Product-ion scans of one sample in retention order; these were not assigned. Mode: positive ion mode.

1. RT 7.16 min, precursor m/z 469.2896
95.0917 5
98.9889 45
110.0700 4
131.0900 7
135.0038 4
145.1044 5
155.0136 100
159.1173 8
173.0228 9
187.1447 5
195.1101 5
209.1432 5
213.1581 6
228.0689 5
229.0466 9
283.1486 5
309.0568 5
320.9008 4
338.1506 7
429.2919 18
430.3135 5
449.2135 5

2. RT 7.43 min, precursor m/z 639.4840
321.2097 5
322.2091 3
339.2180 50
340.2211 11
357.2293 100
358.2332 21
359.2374 4
375.2385 56
376.2416 11
639.4825 18

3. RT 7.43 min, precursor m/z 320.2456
93.0763 91
95.0867 32
97.1096 59
107.0908 58
109.1058 58
111.0873 30
115.0810 35
121.1008 61
125.0995 46
135.1186 100
139.1122 59
149.1357 91
153.1087 32
153.1315 30
154.1376 39
163.1458 46
167.1417 39
177.1653 43
191.1792 73
205.2037 35
247.2362 35
318.3012 36

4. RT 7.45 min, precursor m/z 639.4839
123.0826 7
137.1349 7
177.0530 7
204.8917 6
253.1144 6
284.1776 6
319.2259 10
339.2200 50
340.2197 25
341.2190 6
347.2236 6
357.1900 10
357.2281 100
358.2359 24
359.2306 8
367.2799 6
375.2392 70
376.2504 9
412.8501 6
542.2387 16
582.4869 6
639.4894 16

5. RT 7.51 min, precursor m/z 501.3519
81.0698 6
123.1147 7
125.0656 6
147.1184 5
151.0711 6
152.9505 7
177.0565 12
184.1163 6
189.1622 5
197.1296 5
201.0762 5
201.1301 11
212.1408 5
235.1283 6
269.2006 8
281.1381 6
328.9633 7
337.2610 5
415.3237 6
451.2829 8
499.3171 7
501.3507 100

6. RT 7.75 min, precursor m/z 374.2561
81.0763 12
95.0904 34
107.0892 14
109.1051 18
119.0885 11
121.1072 11
131.0054 28
133.1039 15
135.1198 15
149.0145 40
149.1352 10
161.1349 15
167.0253 40
245.2240 25
263.2357 46
264.2377 15
319.1924 15
337.2021 100
337.2706 16
338.2056 13
338.2748 11
355.2117 11

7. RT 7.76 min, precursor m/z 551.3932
95.0923 7
131.0046 7
149.0158 12
149.1388 3
167.0228 8
197.1197 22
206.1243 10
243.1441 32
244.1449 3
245.2269 4
263.2373 12
337.2029 33
337.2699 6
338.2111 8
355.2132 4
374.2589 100
374.7579 52
375.2602 18
377.2706 4
393.2309 13
394.2329 7
549.3449 4

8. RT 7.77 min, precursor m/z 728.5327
374.2564 22
374.7588 11
375.2595 3
377.2643 100
378.2681 13

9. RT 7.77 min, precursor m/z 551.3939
109.1052 4
131.0029 4
149.0135 6
167.0250 10
197.1187 18
206.1230 8
207.1183 4
223.0526 6
243.1439 21
245.2264 7
263.2345 16
319.1944 7
337.2008 21
337.2749 4
338.2094 10
355.2683 3
374.2560 100
374.7579 58
375.2565 14
375.7601 4
377.2673 5
393.2291 12

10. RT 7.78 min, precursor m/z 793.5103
191.1066 4
319.1923 22
320.2047 4
337.2036 100
338.2047 20
355.2090 11
377.2653 11
378.2618 5
393.2301 60
394.2321 20
395.2354 4
439.2364 37
440.2392 9

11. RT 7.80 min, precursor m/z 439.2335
77.0292 4
81.0698 4
91.0598 4
121.1023 5
135.1204 5
159.1134 4
165.0879 8
165.1266 4
180.1023 5
201.1632 4
210.1400 4
211.0777 4
237.0969 4
269.2018 4
308.9132 4
319.1908 30
320.1968 10
337.2011 100
338.2069 25
339.2142 6
352.1856 4
355.2150 15

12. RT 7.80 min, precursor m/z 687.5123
97.1072 5
103.0836 4
125.1040 4
137.1012 4
147.1021 4
177.1122 9
240.0375 4
257.1386 4
326.2033 4
331.2116 5
333.2392 100
334.2383 11
335.1440 4
337.1980 4
355.2447 4
377.2290 6
377.2704 23
378.2682 6
401.2702 4
436.8727 4
559.3900 4
684.4545 6

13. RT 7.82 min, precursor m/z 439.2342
81.0718 5
123.0414 7
131.0066 4
136.0787 5
161.1006 4
161.1378 4
165.0951 5
177.0961 4
195.0378 5
202.1015 5
222.0843 5
235.1615 6
277.1698 4
279.0957 4
285.1364 4
319.1901 33
337.2033 100
338.2111 37
339.2096 4
355.2158 27

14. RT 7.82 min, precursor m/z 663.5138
309.2379 28
310.2450 7
377.2638 100
378.2708 27
379.2707 6

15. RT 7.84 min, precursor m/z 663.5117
309.2363 21
377.2634 100
378.2653 16

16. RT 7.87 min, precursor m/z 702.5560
346.2673 11
347.1912 6
348.2335 6
348.2839 100
349.2871 23
350.2978 3
351.1801 4
377.2634 38
378.2680 13

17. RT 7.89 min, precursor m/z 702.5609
346.2725 4
347.1905 3
348.2847 100
349.2871 12
377.2660 35
378.2685 9

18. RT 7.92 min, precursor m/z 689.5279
89.0662 3
189.0060 3
205.1436 4
277.2203 3
317.1768 4
323.1966 5
335.1934 11
335.2543 28
336.1889 3
336.2634 3
337.2524 4
366.1948 4
377.2664 100
378.2670 29
379.2706 4

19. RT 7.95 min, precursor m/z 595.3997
126.0267 4
317.1772 74
318.1813 15
335.1871 100
336.1926 23
337.1894 6
337.2560 4
462.2746 4

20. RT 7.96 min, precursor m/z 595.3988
109.1117 3
126.0253 3
145.1285 4
180.0991 3
181.0791 3
199.1535 3
208.0706 7
225.1664 3
237.1090 4
283.1140 5
309.2320 4
317.1762 88
318.1770 15
319.1906 3
323.1974 4
335.1875 100
336.1941 19
337.2552 4
462.2677 8
464.2809 4

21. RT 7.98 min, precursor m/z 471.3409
98.9858 3
153.0942 3
156.1034 3
165.0916 4
167.1398 3
173.0504 3
193.0902 3
213.0892 7
278.2489 4
283.0871 3
311.1513 3
321.2764 60
322.2770 14
323.2907 3
329.2111 3
337.1630 3
469.3227 4
471.3414 100

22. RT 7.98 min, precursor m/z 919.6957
470.3329 59
471.3416 100
472.3455 30
473.3513 4
917.6729 4

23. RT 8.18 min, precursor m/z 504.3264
93.0755 13
99.0875 6
107.0892 10
110.1083 6
123.1204 18
136.1234 6
137.0318 7
148.0146 7
159.0827 7
165.0409 7
183.0705 6
189.0882 9
191.0673 10
197.0828 100
198.0775 9
203.1065 9
231.1056 6
235.0973 10
237.1115 18
247.1306 7
250.1107 7
368.9867 6

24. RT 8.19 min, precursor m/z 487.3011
109.1043 7
123.1198 12
133.1017 6
135.1152 9
136.0532 7
151.0753 6
175.1174 7
179.1399 6
188.0860 8
189.0887 6
191.0778 7
195.1037 15
197.0824 100
205.0863 13
207.0997 7
209.0844 11
219.1062 7
235.0960 6
237.1115 11
261.1185 6
314.2081 6
357.1966 6

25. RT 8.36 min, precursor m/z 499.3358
119.0930 1
120.0883 2
137.0576 3
137.1394 1
140.0697 3
164.0625 1
181.0845 3
193.1810 1
235.1378 2
237.1073 1
253.1423 2
255.1403 1
262.1077 2
267.1406 1
276.1595 1
286.9699 1
337.2063 2
441.2638 2
481.3226 2
482.3238 2
497.3654 1
499.3375 100

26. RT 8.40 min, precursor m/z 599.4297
142.9459 4
147.0463 3
151.0688 3
177.0619 3
184.8906 4
227.1292 3
251.1264 5
293.1486 3
295.1236 3
319.1952 22
337.1507 3
337.2003 100
338.2055 17
355.2127 12
356.2237 4
428.0616 3
463.2651 5
464.2784 3
597.3363 3

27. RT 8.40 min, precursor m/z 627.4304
89.0633 10
101.0589 7
121.1027 7
123.1187 10
147.1292 6
151.1516 6
153.0506 7
171.1273 6
180.1057 6
211.1714 7
231.0724 6
253.1617 6
257.1901 7
272.1625 8
275.2193 7
325.2101 100
326.2146 21
337.1955 16
338.2092 6
347.1906 6
576.4182 7
606.4645 7

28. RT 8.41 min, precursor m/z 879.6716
103.0854 5
123.0871 4
127.1163 5
143.1031 5
145.1233 10
147.1033 13
184.0786 4
191.1259 4
205.1437 6
265.2087 5
279.1817 5
309.2505 6
319.1861 13
337.2031 100
337.3393 5
338.2064 18
355.2048 16
356.2149 6
369.2729 4
431.1856 5
599.4285 5
696.3518 5

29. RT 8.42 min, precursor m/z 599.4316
90.9818 6
125.1028 5
148.0052 7
160.1072 6
161.1018 5
174.0975 5
193.1250 6
195.0651 12
203.1422 8
205.1479 6
227.1376 8
228.1478 6
284.1624 7
319.1936 33
320.1945 6
337.2039 100
338.2101 19
355.2110 12
356.2218 6
430.1954 6
597.3085 8
597.3639 9

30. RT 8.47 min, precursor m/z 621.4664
149.0126 3
205.1457 3
231.0344 3
253.1727 3
307.2210 24
309.1835 3
335.2107 3
337.2348 73
337.2736 11
338.2388 9
339.2397 3
347.2497 3
393.9592 3
477.9867 5
478.9609 3
504.2711 5
526.2522 5
531.4413 3
540.0027 19
557.9583 3
558.0096 8
621.4655 100

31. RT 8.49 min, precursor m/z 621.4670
111.0889 4
137.1315 4
173.1361 4
213.1143 5
264.1555 4
264.2698 4
265.2049 4
307.2244 11
311.1901 4
337.2364 59
337.2762 6
338.2349 11
339.2459 7
415.9640 6
455.9834 10
463.2623 4
477.9901 6
520.2566 4
526.2444 4
540.0164 9
619.4449 5
621.4645 100

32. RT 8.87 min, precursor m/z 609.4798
101.0646 5
121.0645 6
124.1270 5
137.1010 5
176.9968 5
179.1096 5
191.0671 5
203.1410 5
219.0935 6
237.1164 8
238.0963 5
252.1340 5
303.2641 5
309.1666 6
313.1197 5
325.2088 11
327.2260 100
328.2282 24
329.0840 5
343.1431 5
358.2030 5
607.4086 5

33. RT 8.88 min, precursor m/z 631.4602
105.0723 5
123.0421 5
133.0895 11
177.1096 6
205.1442 9
209.1318 6
210.0813 6
213.1093 9
249.1230 6
251.1172 6
281.1516 6
291.2825 6
309.1391 5
309.1674 6
325.2086 8
327.2246 100
328.2277 23
336.1833 6
338.2841 7
421.2254 6
629.4252 6
631.4557 8

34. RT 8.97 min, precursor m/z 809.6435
87.0494 9
89.0651 24
103.0776 19
129.0924 15
133.0881 22
145.1197 10
147.1023 21
157.1239 9
173.1557 9
177.1132 17
184.0744 100
191.1289 14
199.0981 16
203.1652 10
205.1456 13
207.9971 13
235.1603 9
296.1833 9
373.2168 11
447.2871 9
626.5785 9
750.5773 9

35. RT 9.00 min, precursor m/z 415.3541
87.0277 5
95.0922 6
123.0840 13
139.0800 5
151.0768 100
152.0919 5
159.0829 6
165.1007 9
177.0874 15
178.0989 6
189.0576 6
191.1091 46
207.0967 5
240.9157 8
278.9046 5
283.1901 5

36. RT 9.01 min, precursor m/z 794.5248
89.0646 18
117.0975 12
131.1092 23
133.0885 100
145.1251 10
147.1021 38
159.1404 15
161.1209 26
177.1139 34
178.1175 12
186.1253 12
191.1296 57
202.1189 12
205.1454 25
213.1050 16
219.1603 19
235.1518 10
271.1512 16
329.1877 11
373.2226 15
403.2290 10
606.5469 11

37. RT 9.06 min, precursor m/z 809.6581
129.0920 6
133.0899 36
147.1061 14
177.1127 16
184.0742 100
185.0713 5
191.1286 14
202.1231 7
203.1678 8
205.1449 10
207.9941 6
249.1715 12
271.1501 16
315.1747 6
387.2359 6
403.2252 9
428.2733 7
565.3433 6
577.3490 6
626.5750 8
750.5585 6
809.6523 9

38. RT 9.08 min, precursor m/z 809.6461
101.0625 15
103.0798 22
117.0963 17
127.0830 12
133.0889 27
145.0894 16
147.1027 34
159.1364 15
161.1215 25
177.1131 35
179.1151 14
180.1123 13
184.0758 100
191.1316 51
192.1297 13
202.1196 13
205.1475 16
208.0006 11
213.1110 24
217.1026 11
230.1495 18
809.6401 15

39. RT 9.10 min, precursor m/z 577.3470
109.1083 7
135.0061 31
144.0924 6
173.1341 6
181.0854 6
251.1054 6
257.0713 10
273.1224 7
293.1736 8
302.8551 7
322.8808 6
358.8850 7
409.1724 5
423.1767 7
511.3799 7
577.3497 100

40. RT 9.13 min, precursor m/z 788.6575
101.0629 8
103.0809 9
117.1005 11
133.0884 27
143.1054 10
147.1038 32
177.1129 19
184.0733 100
185.0774 11
191.1295 26
192.1336 6
193.1389 6
199.0946 6
205.1403 19
213.1151 14
227.1266 12
230.1485 11
235.1555 10
249.1755 8
257.1359 8
605.5433 19
606.5593 6

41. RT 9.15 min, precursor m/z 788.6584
89.0633 11
117.0951 16
129.0961 13
133.0903 17
143.1108 17
147.1028 18
161.1217 10
165.0997 7
177.1130 25
184.0735 100
185.0792 13
191.1279 43
205.1453 20
213.1103 7
215.1488 8
243.1204 10
249.1670 15
365.2534 8
373.2159 10
605.5493 22
695.4048 7
788.6558 12

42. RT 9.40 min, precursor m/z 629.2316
135.0025 5
137.0599 5
193.0993 6
203.0335 5
207.0078 6
217.0982 5
227.1221 7
249.1180 6
299.0751 5
331.1003 100
332.1071 21
333.1219 5
335.9681 5
337.3094 5
343.1013 45
355.0653 7
362.1245 5
363.1882 5
423.2588 5
464.3448 5
627.4492 5
629.2225 5

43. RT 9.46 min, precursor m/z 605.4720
93.0773 6
97.0716 7
104.0817 6
135.0062 21
175.0305 6
177.1121 6
200.9493 7
206.0797 6
210.0886 6
240.9195 11
241.9126 6
261.2058 6
280.9129 8
300.8943 6
307.2231 51
308.2379 11
309.1267 9
321.2403 30
322.2383 8
331.2602 6
452.2304 6
605.4728 100

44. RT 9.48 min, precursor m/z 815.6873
103.0806 10
133.0876 21
145.1225 6
147.1041 30
159.1409 8
175.1354 6
177.1148 13
184.0741 100
186.1232 13
191.1277 20
193.1303 7
195.1125 6
199.0982 7
205.1456 16
208.1339 7
213.1109 11
227.1262 6
235.1542 8
244.1652 6
249.1724 7
260.1675 7
813.6755 12

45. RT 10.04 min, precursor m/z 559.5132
123.0437 4
135.0073 7
144.9994 5
182.0917 4
217.0447 4
218.9175 6
226.9519 7
240.9210 12
308.9062 5
330.9004 7
353.1145 4
415.3493 4
423.1837 4
445.2950 4
557.4291 7
559.5119 100

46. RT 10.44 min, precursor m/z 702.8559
103.0182 6
133.0879 11
158.9667 17
205.0456 12
226.9532 100
233.1783 8
237.1104 6
264.2780 7
294.9407 6
331.2057 7
362.9285 9
380.2411 11
429.1055 7
430.9129 10
447.2915 14
467.3040 15
468.3168 7
504.8682 6
561.3652 6
563.3851 6
621.4218 9
679.4506 7

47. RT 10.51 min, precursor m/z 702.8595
117.0947 23
145.1257 7
157.1259 7
158.9660 9
183.1020 7
191.1384 8
194.1187 7
226.9109 11
226.9505 100
230.1559 7
233.1772 10
252.2696 8
253.1054 7
294.9366 7
362.9255 34
379.2355 8
437.2141 7
505.3450 14
583.3951 7
591.3723 7
621.4333 8
679.4448 13

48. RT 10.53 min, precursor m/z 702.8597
117.0927 10
135.0056 12
158.9664 9
177.1134 6
191.1289 6
195.1049 7
206.1467 6
226.9230 7
226.9522 100
233.1719 8
237.1122 11
362.9255 17
367.1681 6
371.2540 6
385.2388 6
389.2486 7
409.2668 7
429.3288 9
430.9140 8
447.2882 11
563.3852 6
679.4757 9

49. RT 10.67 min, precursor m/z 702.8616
117.1000 8
128.9476 7
135.0085 7
157.1336 10
158.9626 33
175.1285 8
180.0670 6
182.0280 6
226.9529 100
227.9572 11
245.1533 10
268.1131 8
294.9380 7
303.9751 6
356.2351 6
362.9325 11
376.9671 8
389.2439 12
399.1308 6
447.2846 9
637.4739 7
679.4568 9

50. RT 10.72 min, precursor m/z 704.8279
117.0942 9
157.1218 12
177.1120 8
186.1318 9
197.1174 11
222.1551 8
226.9513 100
233.1795 11
273.1756 14
274.1265 8
294.9396 12
298.0281 8
313.1995 13
362.9254 48
389.2459 12
401.2055 9
430.9125 46
447.2897 9
498.9023 10
563.3771 8
566.8913 7
679.4570 10

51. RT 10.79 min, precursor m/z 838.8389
89.0671 6
135.0043 10
145.1259 7
160.0397 7
166.0858 6
191.1291 7
200.1488 6
217.0834 7
226.9512 100
227.9547 7
258.0031 6
294.9395 18
362.9247 40
397.2913 6
417.3265 6
430.9037 17
431.9332 6
477.2322 6
497.3604 10
498.3446 7
499.9140 6
807.3586 7

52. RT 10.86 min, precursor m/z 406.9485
133.9986 6
134.0211 14
135.0085 100
187.0388 6
196.0994 6
221.0820 6
237.1116 14
237.1542 7
249.1560 9
270.9724 10
331.1851 7
335.1793 6
340.1613 7
359.2108 7
405.1757 8
405.2355 7
405.2942 6

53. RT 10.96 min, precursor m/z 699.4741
95.0912 7
135.0070 6
158.9661 14
163.0274 7
181.0899 9
191.0198 6
226.9504 100
233.1768 6
244.0575 6
271.1121 6
293.9780 6
302.0556 6
337.1572 7
339.1353 6
347.1996 9
362.9247 21
363.9282 6
367.1809 6
374.2151 6
417.2945 7
443.2787 6
699.4819 7

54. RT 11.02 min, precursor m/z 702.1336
157.1068 12
158.9697 7
175.1283 7
179.1214 7
215.1437 10
226.9527 100
227.1276 6
233.1767 7
255.1240 6
277.2114 5
292.9598 6
294.9403 12
296.9963 5
362.9243 55
380.2442 5
389.2467 6
430.9116 51
431.9181 6
461.2914 5
498.8921 6
621.4197 7
699.6006 8

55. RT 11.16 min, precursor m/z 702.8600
123.0860 5
135.0049 7
158.9652 17
175.1351 11
226.9517 100
227.9588 10
228.9549 9
253.1328 7
269.1353 9
294.9064 5
309.2838 5
362.9313 11
389.2469 8
430.9150 9
438.2884 5
448.0300 5
498.8908 6
545.7802 5
563.3772 5
601.4745 6
637.4847 12
679.4669 5

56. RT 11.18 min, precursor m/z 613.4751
103.0164 4
133.0247 7
135.0049 14
137.0671 5
148.9755 4
158.9647 11
203.0314 4
211.9949 4
218.9807 4
222.1238 6
226.8873 4
253.1009 5
255.1151 4
270.9816 20
271.9818 4
283.2672 4
284.2701 4
341.1437 4
479.3061 5
611.4705 5
611.5397 4
613.4802 100

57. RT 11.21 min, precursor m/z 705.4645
158.9715 11
191.1188 6
195.1041 5
226.9504 41
227.0262 5
229.1156 5
261.0997 5
295.1611 8
337.2657 7
362.9204 6
389.2502 10
393.1999 6
413.2074 5
435.0414 5
443.2367 5
498.8171 5
505.3384 6
551.3119 6
551.3429 8
622.4252 6
637.4791 100
638.4909 28

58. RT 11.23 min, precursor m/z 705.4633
123.0472 6
133.0900 9
138.0648 6
158.9650 10
172.9748 6
197.0799 9
226.9506 77
228.8145 7
251.1679 7
294.9395 7
302.2248 9
312.0057 6
362.9229 9
435.0017 7
447.3044 8
467.8387 6
485.4038 6
607.4019 6
637.4772 100
638.4775 50
639.4891 6
702.5312 6

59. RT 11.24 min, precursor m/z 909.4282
135.0027 3
158.9687 16
226.9519 100
235.1278 3
241.0008 3
270.9842 3
294.9394 11
295.1588 4
319.1532 3
353.1864 4
430.9089 8
599.4440 4
599.4976 3
637.4769 6
907.7773 4

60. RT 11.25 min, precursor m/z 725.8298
137.0627 7
147.1062 10
157.1250 9
158.1283 11
197.0748 7
197.1172 9
226.9545 18
246.1413 7
249.1663 10
270.9836 13
295.1517 13
295.6903 7
369.2356 9
381.1819 8
383.1730 13
388.8679 7
461.1790 7
519.3082 7
523.2572 8
685.4362 100
686.4454 41
687.4444 20

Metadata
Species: Mus musculus
Mass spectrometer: maXis 4G
Study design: Mice were gavaged with vehicle or bile acids (glycocholic, taurocholic, a mix of novel phenylalanocholic, leucocholic and tyrosocholic acids, and PLT). Feces, blood and gut and liver tissues were sampled to follow bile acid metabolism and distribution.
Preparation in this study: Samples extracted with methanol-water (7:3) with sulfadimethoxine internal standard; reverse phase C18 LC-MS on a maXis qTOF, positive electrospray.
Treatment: vehicle
Time: time point 2
Material: feces
Extract: methanol-water (7:3)
Title: Bile acids gavage experiment
Keywords: bile acids, mice
Accession: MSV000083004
